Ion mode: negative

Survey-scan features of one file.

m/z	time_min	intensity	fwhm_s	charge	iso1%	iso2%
669.498	17.60	1.5e2	6	1	55	-
670.498	17.60	6.9e1	7	-	-	-
225.801	17.60	4.4e1	5	-	-	-
214.836	17.61	5.8e1	3	-	-	-
144.923	17.61	5.1e1	5	-	-	-
125.902	17.61	4.7e1	9	-	-	-
132.872	17.61	5.6e1	6	-	-	-
223.802	17.61	4.4e1	5	-	-	-
405.273	17.62	2.4e2	54	1	25	-
529.435	17.66	4.3e1	7	-	-	-
697.494	17.71	3.1e2	6	1	50	18
719.469	17.71	5.8e1	3	-	-	-
806.629	17.72	5.4e1	10	-	-	-
805.628	17.76	7.9e1	13	-	-	-
199.853	17.76	7.3e1	15	-	-	-
144.924	17.77	4.8e1	6	-	-	-
113.928	17.78	4.2e1	4	-	-	-
815.511	17.81	1.7e2	4	-	-	-
188.894	17.82	1.1e3	2	-	-	-
180.864	17.82	6.4e2	2	-	-	-
182.862	17.82	4.2e2	2	-	-	-
102.912	17.82	3.8e2	2	-	-	-
146.904	17.82	3.4e2	2	-	-	-
114.940	17.82	2.7e2	2	-	-	-
157.933	17.82	1.2e2	4	-	-	-
136.873	17.83	5.2e2	2	-	-	-
134.876	17.83	4.3e2	2	-	-	-
138.871	17.83	4.2e2	2	-	-	-
140.870	17.83	2.0e2	2	-	-	-
817.516	17.83	5.8e1	3	-	-	-
170.834	17.83	5.7e2	3	-	-	-
174.832	17.83	2.6e2	5	-	-	-
461.792	17.83	7.9e1	3	-	-	-
421.788	17.83	6.5e1	4	-	-	-
135.905	17.83	6.3e1	3	-	-	-
115.922	17.84	8.9e1	3	-	-	-
201.806	17.87	3.0e2	3	-	-	-
134.895	17.87	2.0e2	2	-	-	-
158.849	17.87	1.3e2	2	-	-	-
304.714	17.87	1.0e2	3	-	-	-
